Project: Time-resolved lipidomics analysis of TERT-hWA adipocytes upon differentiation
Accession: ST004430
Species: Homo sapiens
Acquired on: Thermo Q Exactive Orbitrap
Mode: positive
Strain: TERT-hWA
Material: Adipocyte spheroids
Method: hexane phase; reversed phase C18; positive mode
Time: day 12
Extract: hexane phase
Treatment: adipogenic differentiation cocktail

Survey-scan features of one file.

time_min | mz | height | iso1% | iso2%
4.62 | 294.2279 | 2.2e4 | - | -
4.67 | 429.4056 | 1.4e5 | - | -
4.67 | 431.3847 | 6.2e4 | - | -
4.67 | 267.1586 | 2.2e4 | - | -
4.71 | 348.3475 | 2.0e5 | 23 | -
4.71 | 303.2896 | 1.8e5 | 17 | -
4.71 | 393.2893 | 1.3e5 | - | -
4.71 | 408.3109 | 1.2e5 | 31 | -
4.71 | 325.2714 | 5.9e4 | - | -
4.71 | 498.2776 | 4.4e4 | - | -
4.71 | 295.2120 | 2.6e4 | - | -
4.71 | 422.3040 | 2.5e4 | - | -
4.75 | 353.2480 | 3.9e5 | 22 | -
4.75 | 352.2401 | 3.5e5 | - | -
4.75 | 374.2219 | 3.4e5 | 26 | -
4.75 | 390.1960 | 2.2e5 | - | -
4.75 | 415.2490 | 7.3e4 | - | -
4.75 | 491.8761 | 3.9e4 | - | -
4.75 | 364.2567 | 3.6e4 | - | -
4.75 | 406.7849 | 3.5e4 | - | -
4.75 | 332.2067 | 2.9e4 | - | -
4.75 | 528.7712 | 2.7e4 | - | -
4.75 | 327.2719 | 2.4e4 | - | -
4.75 | 375.0666 | 2.3e4 | - | -
4.75 | 346.0096 | 2.3e4 | - | -
4.75 | 328.2483 | 2.3e4 | - | -
4.80 | 469.3619 | 4.8e4 | - | -
4.80 | 392.7957 | 4.0e4 | - | -
4.80 | 788.6098 | 2.9e4 | - | -
4.80 | 295.2266 | 2.8e4 | - | -
4.80 | 832.6360 | 2.7e4 | - | -
4.80 | 550.8438 | 2.7e4 | - | -
4.80 | 322.2953 | 2.1e4 | - | -
4.84 | 472.3790 | 1.6e5 | 35 | -
4.84 | 350.8220 | 3.4e4 | - | -
4.84 | 253.2163 | 2.3e4 | - | -
4.89 | 930.4264 | 3.8e5 | - | -
4.89 | 885.3677 | 1.7e5 | - | -
4.89 | 363.2529 | 1.2e5 | - | -
4.89 | 326.3055 | 4.0e4 | - | -
4.89 | 450.3797 | 3.1e4 | - | -
4.89 | 266.8497 | 2.4e4 | - | -
4.93 | 356.2796 | 1.3e5 | 20 | -
4.93 | 386.3269 | 4.4e4 | - | -
4.93 | 414.8682 | 4.3e4 | - | -
4.93 | 955.4975 | 3.8e4 | - | -
4.98 | 519.3720 | 7.3e4 | - | -
4.98 | 300.2537 | 3.9e4 | - | -
4.98 | 744.5833 | 3.4e4 | - | -
4.98 | 744.5109 | 3.3e4 | - | -
4.98 | 488.3743 | 3.2e4 | - | -
4.98 | 390.7991 | 3.2e4 | - | -
4.98 | 370.1286 | 3.1e4 | - | -
4.98 | 259.1232 | 2.7e4 | - | -
4.98 | 323.1900 | 2.6e4 | - | -
5.02 | 431.3843 | 9.4e4 | - | -
5.02 | 700.5574 | 4.1e4 | - | -
5.02 | 384.3838 | 3.6e4 | - | -
5.02 | 906.5730 | 3.6e4 | - | -
5.02 | 304.3002 | 2.4e4 | - | -
5.02 | 293.1733 | 2.3e4 | - | -
5.02 | 552.7887 | 2.3e4 | - | -
5.07 | 377.2689 | 1.5e5 | - | -
5.07 | 406.3294 | 1.2e5 | 32 | -
5.07 | 399.2511 | 8.9e4 | - | -
5.07 | 703.5078 | 4.2e4 | 63 | -
5.07 | 282.1914 | 2.3e4 | - | -
5.11 | 451.2821 | 1.7e5 | - | -
5.11 | 384.3476 | 1.3e5 | - | -
5.11 | 927.5026 | 5.9e4 | 75 | -
5.11 | 656.5313 | 4.4e4 | - | -
5.11 | 430.4092 | 3.8e4 | - | -
5.11 | 434.3256 | 3.4e4 | - | -
5.11 | 388.2548 | 3.4e4 | - | -
5.11 | 440.4466 | 2.9e4 | - | -
5.11 | 265.1802 | 2.8e4 | - | -
5.11 | 339.3260 | 2.5e4 | - | -
5.11 | 330.2639 | 2.4e4 | - | -
5.11 | 375.8444 | 2.1e4 | - | -
5.16 | 317.3053 | 3.5e5 | 24 | -
5.16 | 358.2508 | 2.6e5 | - | -
5.16 | 362.3630 | 2.5e5 | 22 | -
5.16 | 411.2899 | 2.4e5 | - | -
5.16 | 421.2741 | 1.6e5 | - | -
5.16 | 681.4954 | 7.1e4 | 66 | -
5.16 | 444.3236 | 4.6e4 | - | -
5.16 | 365.2666 | 3.6e4 | - | -
5.16 | 399.2666 | 3.4e4 | - | -
5.16 | 384.2075 | 3.0e4 | - | -
5.16 | 431.9179 | 3.0e4 | - | -
5.16 | 450.3798 | 2.9e4 | - | -
5.16 | 258.2431 | 2.2e4 | - | -
5.20 | 572.4320 | 2.8e5 | - | -
5.20 | 527.3739 | 2.5e5 | - | -
5.20 | 339.2874 | 7.7e4 | - | -
5.20 | 659.4819 | 6.6e4 | 67 | -
5.20 | 612.5046 | 4.0e4 | - | -
5.20 | 340.3941 | 3.8e4 | - | -
5.20 | 444.2875 | 3.5e4 | - | -
5.20 | 352.2329 | 3.1e4 | - | -
5.20 | 261.2215 | 2.5e4 | - | -
5.25 | 656.2268 | 1.5e5 | 60 | 38
5.25 | 637.4692 | 9.2e4 | 50 | -
5.25 | 357.3003 | 5.0e4 | - | -
5.25 | 379.2821 | 4.3e4 | - | -
5.25 | 275.2371 | 2.8e4 | - | -
5.29 | 615.4557 | 8.2e4 | 62 | -
5.29 | 568.4788 | 5.0e4 | - | -
5.29 | 371.1015 | 3.2e4 | - | -
5.34 | 399.2896 | 3.4e5 | - | -
5.34 | 444.3476 | 3.2e5 | - | -
5.34 | 593.4423 | 9.2e4 | 67 | -
5.34 | 424.8976 | 5.6e4 | - | -
5.34 | 295.9568 | 3.1e4 | - | -
5.34 | 267.1586 | 2.7e4 | - | -
5.39 | 606.4159 | 4.0e5 | 38 | -
5.39 | 611.3712 | 3.3e5 | 43 | -
5.39 | 310.3105 | 2.2e5 | - | -
5.39 | 627.3451 | 1.8e5 | - | -
5.39 | 571.4293 | 8.2e4 | 55 | -
5.39 | 329.3527 | 6.9e4 | - | -
5.39 | 446.8880 | 3.1e4 | - | -
5.39 | 251.1278 | 3.1e4 | - | -
5.39 | 280.0970 | 3.0e4 | - | -
5.43 | 413.3038 | 1.1e5 | - | -
5.43 | 328.3211 | 9.9e4 | - | -
5.43 | 659.4499 | 5.9e4 | - | -
5.43 | 654.4942 | 5.6e4 | - | -
5.43 | 682.5256 | 3.9e4 | - | -
5.43 | 318.2277 | 3.4e4 | - | -
5.43 | 253.2162 | 2.8e4 | - | -
5.48 | 524.4518 | 6.0e4 | - | -
5.48 | 294.2642 | 3.3e4 | - | -
5.48 | 458.7865 | 2.8e4 | - | -
5.52 | 436.3175 | 2.3e5 | - | -
5.52 | 392.3736 | 2.1e5 | 29 | -
5.52 | 480.4260 | 9.6e4 | - | -
5.52 | 507.3672 | 9.3e4 | - | -
5.52 | 436.3827 | 8.7e4 | - | -
5.52 | 375.3471 | 8.0e4 | - | -
5.52 | 530.4422 | 5.5e4 | - | -
5.52 | 672.7782 | 4.1e4 | - | -
5.52 | 284.2222 | 3.8e4 | - | -
5.52 | 353.3416 | 3.7e4 | - | -
5.52 | 281.1651 | 3.6e4 | - | -
5.52 | 360.8509 | 3.3e4 | - | -
5.57 | 450.3580 | 3.4e5 | 29 | -
5.57 | 819.5172 | 3.0e5 | - | -
5.57 | 473.3236 | 1.8e5 | - | -
5.57 | 261.1487 | 1.7e5 | - | -
5.57 | 871.5619 | 1.6e5 | 50 | -
5.57 | 478.3531 | 1.3e5 | - | -
5.57 | 563.3700 | 1.2e5 | - | -
5.57 | 552.3531 | 1.1e5 | - | -
5.57 | 549.4168 | 1.1e5 | 46 | -
5.57 | 481.2546 | 8.5e4 | - | -
5.57 | 502.4103 | 8.4e4 | - | -
5.57 | 426.8421 | 8.1e4 | - | -
5.57 | 356.9097 | 7.6e4 | - | -
5.57 | 359.2543 | 6.7e4 | - | -
5.57 | 276.8787 | 6.3e4 | - | -
5.57 | 332.8402 | 5.5e4 | - | -
5.57 | 257.1905 | 5.4e4 | - | -
5.57 | 348.8255 | 5.2e4 | - | -
5.57 | 492.8847 | 4.9e4 | - | -
5.57 | 286.2016 | 4.9e4 | - | -
5.57 | 362.3266 | 4.5e4 | - | -
5.57 | 256.8506 | 4.4e4 | - | -
5.57 | 498.8281 | 4.4e4 | - | -
5.57 | 304.3003 | 3.8e4 | - | -
5.57 | 528.7710 | 2.9e4 | - | -
5.61 | 436.3672 | 1.2e5 | - | -
5.61 | 358.8542 | 1.1e5 | - | -
5.61 | 505.3896 | 6.7e4 | - | -
5.61 | 370.1291 | 3.7e4 | - | -
5.61 | 412.4156 | 3.7e4 | - | -
5.61 | 291.8717 | 3.2e4 | - | -
5.66 | 436.4000 | 1.2e5 | - | -
5.66 | 527.4032 | 8.0e4 | 53 | -
5.66 | 331.2258 | 6.3e4 | - | -
5.66 | 441.7880 | 3.0e4 | - | -
5.70 | 420.3687 | 1.0e5 | - | -
5.70 | 461.3639 | 3.4e4 | - | -
5.75 | 472.4364 | 4.2e5 | - | -
5.75 | 444.4049 | 3.2e5 | - | -
5.75 | 458.4207 | 2.2e5 | - | -
5.75 | 430.3896 | 2.1e5 | - | -
5.75 | 851.5932 | 1.4e5 | - | -
5.75 | 434.3242 | 1.2e5 | - | -
5.75 | 402.8249 | 7.1e4 | - | -
5.75 | 430.8411 | 6.1e4 | - | -
5.75 | 292.8637 | 5.4e4 | - | -
5.75 | 258.1704 | 5.3e4 | - | -
5.75 | 483.3777 | 4.8e4 | - | -
5.75 | 416.8130 | 4.7e4 | - | -
5.75 | 282.2281 | 4.4e4 | - | -
5.75 | 646.4607 | 4.3e4 | - | -
5.75 | 295.2268 | 4.2e4 | - | -
5.75 | 464.3942 | 3.5e4 | - | -
5.75 | 365.3452 | 3.5e4 | - | -
